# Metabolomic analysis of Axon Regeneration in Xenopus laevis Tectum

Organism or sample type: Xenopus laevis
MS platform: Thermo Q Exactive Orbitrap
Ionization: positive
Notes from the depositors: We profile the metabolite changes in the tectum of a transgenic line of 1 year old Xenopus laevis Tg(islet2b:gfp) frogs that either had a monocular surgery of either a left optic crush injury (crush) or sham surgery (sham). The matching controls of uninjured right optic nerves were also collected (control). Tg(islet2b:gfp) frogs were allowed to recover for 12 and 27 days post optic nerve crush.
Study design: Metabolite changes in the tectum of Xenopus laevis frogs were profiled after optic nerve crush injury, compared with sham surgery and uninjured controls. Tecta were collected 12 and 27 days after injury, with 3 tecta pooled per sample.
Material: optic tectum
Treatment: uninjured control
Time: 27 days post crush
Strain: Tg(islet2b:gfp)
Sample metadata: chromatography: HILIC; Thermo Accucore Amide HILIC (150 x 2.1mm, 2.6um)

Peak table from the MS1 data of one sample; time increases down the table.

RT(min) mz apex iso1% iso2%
2.12 129.1384 3.4e5 - -
2.12 258.2782 3.4e5 - -
2.12 374.3404 3.4e5 - -
2.12 122.0963 3.4e5 - -
2.12 285.2894 3.3e5 - -
2.12 312.3614 3.3e5 - -
2.12 195.1487 3.3e5 - -
2.12 537.3381 3.3e5 40 -
2.12 316.2108 3.1e5 - -
2.12 116.1434 3.1e5 - -
2.12 742.4474 3.0e5 44 27
2.12 272.2938 3.0e5 - -
2.12 271.2736 3.0e5 - -
2.12 242.2471 2.9e5 - -
2.12 299.3052 2.7e5 - -
2.12 81.9883 2.7e5 - -
2.12 160.1327 2.7e5 - -
2.12 499.2207 2.7e5 - -
2.12 255.1559 2.6e5 - -
2.12 564.3569 2.6e5 - -
2.12 472.3617 2.6e5 28 -
2.12 150.1274 2.4e5 - -
2.12 74.0980 2.4e5 - -
2.12 763.3771 2.4e5 - -
2.12 188.1640 2.4e5 - -
2.12 102.0552 2.4e5 - -
2.12 291.2154 2.4e5 - -
2.12 506.3227 2.3e5 - -
2.12 729.4164 2.3e5 - -
2.12 589.2695 2.3e5 - -
2.12 786.4740 2.3e5 35 -
2.12 516.3876 2.2e5 - -
2.12 387.0857 2.2e5 - -
2.12 571.2988 2.2e5 38 -
2.12 183.1487 2.2e5 - -
2.12 465.2598 2.2e5 - -
2.12 541.2605 2.2e5 - -
2.12 615.3249 2.1e5 - -
2.12 316.3200 2.1e5 - -
2.12 677.3214 2.1e5 - -
2.12 581.3642 2.1e5 - -
2.12 155.1538 2.1e5 - -
2.12 140.0678 2.0e5 - -
2.12 405.2597 2.0e5 - -
2.12 148.0964 2.0e5 - -
2.12 71.0820 2.0e5 - -
2.12 173.0780 2.0e5 - -
2.12 752.5129 2.0e5 39 -
2.12 174.1484 2.0e5 - -
2.12 155.1174 1.9e5 - -
2.12 283.1742 1.9e5 - -
2.12 85.0764 1.9e5 - -
2.12 222.1693 1.9e5 - -
2.12 117.1022 1.8e5 - -
2.12 405.0519 1.8e5 - -
2.12 165.1382 1.8e5 - -
2.12 198.0971 1.8e5 - -
2.12 240.9663 1.8e5 - -
2.12 82.0530 1.8e5 - -
2.12 296.2422 1.8e5 - -
2.12 328.3198 1.8e5 - -
2.12 169.1694 1.7e5 - -
2.12 659.3509 1.7e5 - -
2.12 303.1406 1.7e5 - -
2.12 336.2731 1.7e5 - -
2.12 90.0917 1.7e5 - -
2.12 400.3044 1.7e5 - -
2.12 200.2367 1.7e5 - -
2.12 439.2205 1.7e5 - -
2.12 230.2471 1.7e5 - -
2.12 625.3904 1.7e5 - -
2.12 181.1331 1.7e5 - -
2.12 97.0399 1.7e5 - -
2.12 550.3484 1.6e5 - -
2.12 130.1224 1.6e5 - -
2.12 340.3562 1.6e5 - -
2.12 136.1118 1.6e5 - -
2.12 608.3829 1.6e5 - -
2.12 481.2603 1.6e5 - -
2.12 280.1900 1.6e5 - -
2.12 434.2653 1.6e5 - -
2.12 388.3924 1.6e5 - -
2.12 212.2003 1.5e5 - -
2.12 156.0417 1.5e5 - -
2.12 277.0770 1.5e5 - -
2.12 158.9636 1.5e5 - -
2.12 294.2785 1.5e5 - -
2.12 289.1401 1.5e5 - -
2.12 74.0958 1.5e5 - -
2.12 585.2864 1.5e5 - -
2.12 142.1587 1.4e5 - -
2.12 250.2005 1.4e5 - -
2.12 141.1019 1.4e5 - -
2.12 425.2857 1.3e5 - -
2.12 428.3354 1.3e5 - -
2.12 240.2679 1.3e5 - -
2.12 462.2963 1.3e5 - -
2.12 334.2859 1.3e5 - -
2.12 174.1848 1.3e5 - -
2.12 669.4159 1.3e5 - -
2.12 796.5391 1.3e5 67 -
2.12 389.2495 1.3e5 - -
2.12 376.3562 1.3e5 - -
2.12 254.9821 1.3e5 - -
2.12 162.1272 1.2e5 - -
2.12 421.3159 1.2e5 - -
2.12 159.1124 1.2e5 - -
2.12 340.3924 1.2e5 - -
2.23 103.0949 1.5e6 - -
2.23 116.1070 1.5e6 - -
2.23 312.2885 1.5e6 - -
2.23 111.0917 1.4e6 - -
2.23 597.3380 1.4e6 - -
2.23 553.3119 1.4e6 - -
2.23 409.1820 1.4e6 - -
2.23 153.1382 1.4e6 - -
2.23 203.1748 1.4e6 - -
2.23 277.1131 1.4e6 - -
2.23 100.1123 1.3e6 - -
2.23 654.3956 1.3e6 35 22
2.23 123.0789 1.3e6 - -
2.23 141.1382 1.3e6 - -
2.23 132.1016 1.3e6 - -
2.23 270.2782 1.2e6 - -
2.23 144.9817 1.2e6 - -
2.23 631.2989 1.2e6 - -
2.23 314.3042 1.2e6 - -
2.23 476.3048 1.2e6 13 -
2.23 522.3175 1.2e6 25 26
2.23 453.2080 1.2e6 - -
2.23 587.2728 1.1e6 40 39
2.23 509.2858 1.1e6 - -
2.23 328.2318 1.1e6 - -
2.23 393.2080 1.1e6 - -
2.23 664.4606 1.1e6 36 -
2.23 81.9882 1.1e6 - -
2.23 130.1588 1.1e6 - -
2.23 313.1974 1.0e6 - -
2.23 277.1039 1.0e6 - -
2.23 106.0458 1.0e6 - -
2.23 698.4217 9.8e5 35 26
2.23 493.3119 9.7e5 - -
2.23 543.2468 9.7e5 - -
2.23 368.4238 9.6e5 22 -
2.23 212.1486 9.5e5 - -
2.23 641.3638 9.5e5 - -
2.23 444.3304 9.4e5 31 -
2.23 675.3250 9.4e5 - -
2.23 348.3248 9.3e5 21 -
2.23 366.2909 9.3e5 - -
2.23 331.2078 9.1e5 - -
2.23 121.0161 9.0e5 - -
2.23 196.2054 8.9e5 19 -
2.23 215.1247 8.6e5 - -
2.23 87.0920 8.5e5 - -
2.23 136.0614 8.4e5 - -
2.23 119.1178 8.4e5 - -
2.23 527.2729 8.2e5 - -
2.23 685.3900 8.2e5 - -
2.23 132.0029 8.0e5 - -
2.23 242.2834 8.0e5 - -
2.23 158.1535 7.7e5 - -
2.23 708.4868 7.6e5 41 -
2.23 233.0778 7.6e5 - -
2.23 537.3377 7.5e5 - -
2.23 497.2341 7.5e5 - -
2.23 195.1221 7.4e5 - -
2.23 94.0654 7.3e5 - -
2.23 338.2596 7.2e5 - -
2.23 330.3142 7.2e5 - -
2.23 97.0762 7.2e5 - -
2.23 520.3309 7.2e5 18 -
2.23 208.1173 7.1e5 - -
2.23 302.2833 7.1e5 - -
2.23 240.1797 7.0e5 - -
2.23 483.2467 6.9e5 - -
2.23 182.1898 6.8e5 - -
2.23 102.0551 6.7e5 - -
2.23 172.1691 6.7e5 - -
2.23 186.1847 6.6e5 - -
2.23 374.3405 6.6e5 - -
2.23 437.2341 6.6e5 - -
2.23 308.2420 6.4e5 - -
2.23 472.3616 6.4e5 - -
2.23 478.2914 6.1e5 31 35
2.23 101.1075 6.1e5 - -
2.23 285.2892 6.0e5 - -
2.23 205.0788 6.0e5 - -
2.23 449.2857 5.9e5 - -
2.23 371.0909 5.9e5 - -
2.23 270.3145 5.8e5 - -
2.23 729.4160 5.7e5 - -
2.23 719.3508 5.6e5 - -
2.23 313.3200 5.5e5 - -
2.23 312.3613 5.5e5 - -
2.23 114.1277 5.3e5 - -
2.23 121.9743 5.3e5 - -
2.23 127.1228 5.2e5 - -
2.23 271.2735 5.2e5 - -
2.23 214.2158 5.1e5 - -
